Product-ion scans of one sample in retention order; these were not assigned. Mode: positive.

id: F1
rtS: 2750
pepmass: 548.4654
mz: [437.269, 493.328, 503.684, 512.620, 513.512, 530.501, 531.491]
intensity: [7, 100, 4, 4, 5, 43, 25]

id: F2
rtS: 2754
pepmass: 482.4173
mz: [447.437, 464.672, 465.422]
intensity: [5, 18, 100]

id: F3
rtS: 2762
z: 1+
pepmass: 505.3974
mz: [157.142, 377.437, 431.443, 447.462, 448.541, 449.492, 459.476, 460.476, 469.421, 487.553, 488.566]
intensity: [4, 7, 5, 14, 4, 16, 7, 7, 7, 100, 7]

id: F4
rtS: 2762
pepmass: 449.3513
mz: [85.089, 86.107, 99.092, 100.101, 109.090, 123.109, 141.121, 142.138, 143.111, 289.211, 290.182, 291.132, 307.215, 308.231, 309.155, 391.431, 431.415]
intensity: [28, 12, 21, 12, 5, 6, 85, 63, 17, 39, 100, 87, 5, 12, 17, 11, 52]

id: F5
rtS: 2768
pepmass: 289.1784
mz: [99.124, 106.132, 109.128, 131.068, 133.131, 147.173, 151.121, 177.194, 191.177, 201.258, 205.224, 228.264, 229.144, 231.237, 233.069, 234.285, 241.153, 247.167, 261.320, 267.323, 271.331, 272.182, 273.253, 289.176]
intensity: [6, 47, 17, 4, 5, 5, 5, 18, 24, 6, 37, 20, 10, 14, 7, 4, 7, 9, 16, 3, 79, 29, 14, 100]

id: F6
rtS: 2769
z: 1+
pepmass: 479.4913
mz: [140.128, 423.259, 433.484, 434.506, 461.505, 462.409]
intensity: [100, 17, 43, 12, 62, 48]

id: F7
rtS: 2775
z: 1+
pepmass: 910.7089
mz: [265.009, 283.018, 284.021, 341.304, 628.534, 650.517]
intensity: [4, 100, 13, 5, 7, 12]

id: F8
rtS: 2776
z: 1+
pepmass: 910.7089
mz: [282.972, 284.081, 628.576, 649.586, 650.575, 651.641, 668.672]
intensity: [23, 4, 7, 20, 100, 27, 5]

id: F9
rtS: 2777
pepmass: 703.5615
mz: [184.059, 185.033, 186.069, 685.642]
intensity: [100, 29, 13, 19]

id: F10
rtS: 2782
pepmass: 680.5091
mz: [184.073, 185.076, 186.077]
intensity: [100, 28, 13]

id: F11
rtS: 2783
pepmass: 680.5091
mz: [184.038, 185.034, 186.044, 340.359, 341.350, 662.665, 663.552]
intensity: [100, 31, 15, 44, 43, 6, 47]

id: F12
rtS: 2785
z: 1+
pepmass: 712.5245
mz: [184.042, 185.050, 695.518, 696.314]
intensity: [100, 14, 6, 12]

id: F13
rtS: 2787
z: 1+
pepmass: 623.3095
mz: [249.282, 267.231, 322.033, 511.367, 567.381, 603.860, 604.681, 605.847, 606.478]
intensity: [6, 55, 35, 9, 77, 5, 10, 56, 100]

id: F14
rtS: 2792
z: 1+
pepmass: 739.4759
mz: [184.059, 185.066, 265.265, 303.313, 340.330, 375.313, 376.293, 475.319, 489.457, 566.176, 581.277, 603.530, 641.446, 663.561, 665.641, 676.469, 679.767, 680.488, 681.523, 683.426, 694.482, 695.547, 707.986, 721.471, 722.499, 728.083]
intensity: [100, 14, 9, 5, 7, 5, 8, 4, 4, 6, 4, 6, 4, 4, 4, 17, 9, 45, 6, 27, 17, 5, 5, 30, 8, 5]

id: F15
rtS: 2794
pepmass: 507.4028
mz: [451.377, 461.486, 462.378, 471.536, 489.455, 490.412]
intensity: [8, 9, 5, 12, 100, 5]

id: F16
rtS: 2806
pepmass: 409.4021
mz: [95.085, 97.101, 99.080, 107.085, 109.101, 111.080, 111.116, 121.101, 123.116, 125.096, 125.132, 129.091, 135.116, 137.132, 139.111, 149.132, 151.148, 153.127, 157.122, 163.148, 165.163, 167.143, 177.164, 181.158, 191.179, 373.381, 391.392, 409.407]
intensity: [29, 24, 7, 12, 43, 10, 24, 14, 44, 17, 15, 17, 10, 24, 12, 27, 19, 7, 10, 16, 9, 7, 8, 7, 12, 8, 23, 100]

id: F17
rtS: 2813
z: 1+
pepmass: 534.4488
mz: [390.481, 423.238, 447.404, 471.508, 476.541, 478.356, 479.265, 498.564, 499.359, 516.502, 517.427]
intensity: [6, 6, 8, 4, 9, 8, 19, 13, 6, 100, 23]

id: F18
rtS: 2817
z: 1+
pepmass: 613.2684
mz: [239.214, 339.950, 557.374, 594.683, 595.586, 596.253]
intensity: [36, 18, 11, 7, 20, 100]

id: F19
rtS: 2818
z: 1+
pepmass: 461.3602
mz: [83.117, 85.104, 99.096, 121.061, 141.122, 149.044, 155.168, 167.082, 191.069, 209.078, 219.226, 289.204, 303.171, 307.156, 321.158, 405.325, 442.512, 443.416, 444.395]
intensity: [10, 40, 32, 17, 58, 12, 32, 14, 29, 25, 5, 47, 30, 100, 70, 17, 5, 52, 11]

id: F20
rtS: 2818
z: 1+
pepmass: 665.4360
mz: [146.981, 149.059, 184.073, 207.137, 227.200, 255.229, 263.197, 283.263, 309.278, 347.255, 439.202, 479.233, 495.265, 497.236, 535.294, 540.473, 541.475, 551.327, 552.285, 553.299, 591.357, 607.389, 609.360, 647.420]
intensity: [13, 7, 8, 9, 8, 4, 4, 9, 6, 16, 6, 16, 20, 31, 44, 21, 64, 32, 7, 36, 67, 19, 15, 100]

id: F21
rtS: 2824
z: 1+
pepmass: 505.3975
mz: [195.227, 249.166, 421.393, 445.475, 447.494, 448.469, 449.419, 469.466, 487.565]
intensity: [6, 5, 5, 7, 9, 5, 11, 14, 100]

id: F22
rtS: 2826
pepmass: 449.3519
mz: [85.113, 86.087, 99.095, 100.109, 109.147, 123.079, 137.133, 141.094, 142.136, 143.133, 148.972, 149.994, 151.124, 165.211, 289.051, 290.127, 291.160, 307.171, 308.184, 309.181, 391.399, 393.333, 407.373, 413.387, 430.382, 431.390]
intensity: [37, 15, 25, 13, 7, 9, 5, 81, 67, 19, 5, 5, 9, 4, 37, 88, 100, 9, 28, 37, 18, 6, 5, 10, 5, 83]

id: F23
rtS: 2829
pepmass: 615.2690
mz: [239.216, 241.266, 341.170, 342.061, 559.476, 596.902, 598.171]
intensity: [26, 5, 8, 9, 5, 13, 100]

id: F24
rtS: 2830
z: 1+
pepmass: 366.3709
mz: [95.085, 97.101, 100.075, 109.101, 111.080, 111.116, 114.091, 121.101, 123.116, 125.096, 125.132, 128.107, 135.116, 139.111, 142.122, 149.132, 156.138, 163.148, 170.153, 184.169, 198.185, 212.200, 226.216, 254.247, 296.294, 331.335, 349.346, 366.374]
intensity: [8, 13, 5, 8, 4, 12, 9, 7, 6, 5, 4, 9, 10, 4, 6, 9, 5, 7, 6, 4, 4, 4, 5, 4, 4, 27, 29, 100]

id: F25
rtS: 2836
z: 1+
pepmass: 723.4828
mz: [146.981, 184.073, 185.076, 540.473, 664.465]
intensity: [13, 69, 7, 100, 30]

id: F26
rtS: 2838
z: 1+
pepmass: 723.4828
mz: [184.081, 664.504, 705.653]
intensity: [10, 100, 5]

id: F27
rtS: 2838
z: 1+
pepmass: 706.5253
mz: [124.999, 184.073, 185.076, 186.077]
intensity: [5, 100, 24, 11]

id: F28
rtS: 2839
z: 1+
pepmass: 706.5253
mz: [184.071, 185.059, 186.071]
intensity: [100, 27, 12]

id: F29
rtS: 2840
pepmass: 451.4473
mz: [99.119, 109.079, 111.119, 123.087, 125.111, 137.119, 139.076, 140.133, 151.151, 155.117, 193.174, 207.159, 249.246, 291.272, 309.277, 391.451, 395.351, 407.437, 415.432, 433.430, 434.378]
intensity: [7, 9, 6, 11, 10, 8, 6, 6, 20, 5, 15, 4, 4, 5, 4, 5, 6, 5, 15, 100, 4]

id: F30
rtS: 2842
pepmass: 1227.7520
mz: [309.348, 519.482, 520.526, 521.688, 527.691, 537.529, 538.512, 700.658, 741.928, 745.446, 750.574, 768.595, 834.536, 903.738, 920.891, 971.706, 1006.820, 1023.392, 1024.761, 1047.384, 1070.350, 1079.120, 1086.127, 1113.834, 1169.096, 1188.979, 1191.856, 1209.857]
intensity: [31, 21, 96, 21, 15, 74, 43, 65, 40, 19, 25, 47, 20, 19, 28, 24, 20, 20, 64, 20, 43, 24, 21, 16, 36, 37, 30, 100]

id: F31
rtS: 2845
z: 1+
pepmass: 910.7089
mz: [184.073, 227.200, 255.231, 265.007, 283.018, 283.262, 284.021, 311.293, 342.305, 628.532, 650.518]
intensity: [5, 6, 10, 4, 100, 15, 16, 9, 5, 10, 17]

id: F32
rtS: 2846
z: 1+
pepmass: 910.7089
mz: [255.242, 283.070, 284.136, 311.325, 628.666, 629.707, 649.567, 650.589, 651.622, 880.775, 892.836, 893.858]
intensity: [4, 38, 6, 9, 10, 5, 17, 100, 38, 6, 8, 8]

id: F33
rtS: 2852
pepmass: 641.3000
mz: [227.199, 529.343, 585.404]
intensity: [6, 48, 100]

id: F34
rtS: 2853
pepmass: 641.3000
mz: [267.307, 355.297, 529.331, 585.409, 623.407, 624.312]
intensity: [5, 6, 8, 100, 17, 11]

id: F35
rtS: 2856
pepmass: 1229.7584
mz: [309.378, 310.342, 312.113, 325.323, 326.292, 343.303, 361.260, 362.237, 604.342, 626.646, 679.532, 817.535, 844.640, 891.330, 892.877, 915.705, 927.847, 973.644, 1005.128, 1008.740, 1078.978, 1086.838, 1138.831, 1151.638, 1152.995, 1180.789, 1212.070, 1212.905]
intensity: [100, 80, 11, 12, 14, 14, 75, 11, 12, 14, 11, 11, 11, 17, 12, 12, 14, 14, 11, 16, 10, 17, 14, 14, 12, 10, 23, 20]

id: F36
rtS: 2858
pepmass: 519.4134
mz: [463.267, 483.523, 501.483]
intensity: [34, 9, 100]

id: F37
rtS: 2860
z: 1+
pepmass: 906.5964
mz: [282.978, 625.593, 647.525, 746.626, 888.788]
intensity: [19, 11, 100, 5, 6]

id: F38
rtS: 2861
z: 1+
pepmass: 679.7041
mz: [140.143, 184.073, 185.076, 340.356, 423.321]
intensity: [4, 73, 14, 100, 9]

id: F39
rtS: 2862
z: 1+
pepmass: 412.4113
mz: [123.117, 167.130, 342.309, 352.395, 366.369, 377.374, 382.458, 394.409, 395.365]
intensity: [11, 12, 4, 7, 8, 88, 4, 100, 65]

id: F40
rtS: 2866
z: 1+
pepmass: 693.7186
mz: [184.045, 340.348, 354.369, 637.462, 675.569]
intensity: [15, 9, 100, 7, 8]

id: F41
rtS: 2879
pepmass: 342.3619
mz: [282.315]
intensity: [100]

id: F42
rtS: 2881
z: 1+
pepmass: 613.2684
mz: [239.237, 339.990, 595.432, 596.221]
intensity: [40, 17, 15, 100]

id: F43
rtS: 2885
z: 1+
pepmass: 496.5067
mz: [436.406, 440.214, 479.430]
intensity: [11, 15, 100]

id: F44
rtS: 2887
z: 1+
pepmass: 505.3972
mz: [431.481, 447.541, 449.358, 469.572, 487.472, 488.564, 496.161, 497.299]
intensity: [4, 7, 9, 14, 100, 9, 4, 7]

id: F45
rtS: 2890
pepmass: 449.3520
mz: [85.104, 99.065, 100.108, 109.144, 123.070, 141.112, 142.144, 143.142, 149.095, 150.107, 151.052, 179.188, 289.222, 290.171, 291.133, 307.175, 308.156, 309.208, 375.407, 389.396, 391.397, 393.308, 403.391, 407.489, 413.420, 431.423]
intensity: [35, 23, 13, 7, 11, 90, 61, 18, 9, 5, 11, 4, 36, 83, 99, 10, 24, 35, 5, 4, 25, 6, 5, 8, 9, 100]

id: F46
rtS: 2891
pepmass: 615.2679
mz: [239.289, 241.246, 341.149, 342.109, 596.957, 598.145]
intensity: [23, 5, 7, 10, 11, 100]

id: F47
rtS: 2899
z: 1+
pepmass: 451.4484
mz: [95.132, 109.106, 123.108, 125.089, 139.129, 151.150, 153.162, 165.197, 267.253, 391.404, 393.476, 395.395, 407.440, 415.439, 433.447, 434.417, 451.451]
intensity: [5, 9, 10, 9, 6, 17, 4, 8, 4, 5, 4, 5, 4, 18, 100, 7, 18]

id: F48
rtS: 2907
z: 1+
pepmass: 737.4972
mz: [184.073, 185.076, 199.168, 227.200, 228.203, 255.231, 256.234, 281.247, 283.262, 309.277]
intensity: [49, 6, 5, 100, 51, 93, 57, 5, 6, 6]

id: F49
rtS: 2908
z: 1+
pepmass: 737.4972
mz: [184.048, 227.175, 228.161, 255.190, 256.197, 283.276, 552.528, 596.464, 719.578, 720.654]
intensity: [14, 84, 18, 100, 24, 7, 16, 13, 8, 4]

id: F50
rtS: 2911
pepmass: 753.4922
mz: [92.087, 113.952, 146.981, 184.073, 185.076, 199.161, 202.112, 223.271, 286.243, 309.276, 507.939, 547.464, 548.473, 569.454, 570.456, 659.480, 693.441, 694.450, 750.116]
intensity: [5, 5, 47, 100, 8, 4, 4, 6, 5, 12, 5, 8, 16, 23, 56, 5, 17, 34, 5]

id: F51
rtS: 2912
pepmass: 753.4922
mz: [184.073, 379.296, 569.633, 570.599, 612.633, 693.486, 694.440, 695.328, 705.740, 706.590, 734.738, 735.664, 736.485, 742.245]
intensity: [8, 8, 10, 14, 5, 68, 100, 5, 5, 7, 7, 19, 12, 4]

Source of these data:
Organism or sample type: Homo sapiens
Instrument: LTQ Orbitrap Velos
Treatment: mock infection
Extract: MPLEx chloroform phase (lipids)
Material: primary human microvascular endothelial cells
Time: 48 h
Method: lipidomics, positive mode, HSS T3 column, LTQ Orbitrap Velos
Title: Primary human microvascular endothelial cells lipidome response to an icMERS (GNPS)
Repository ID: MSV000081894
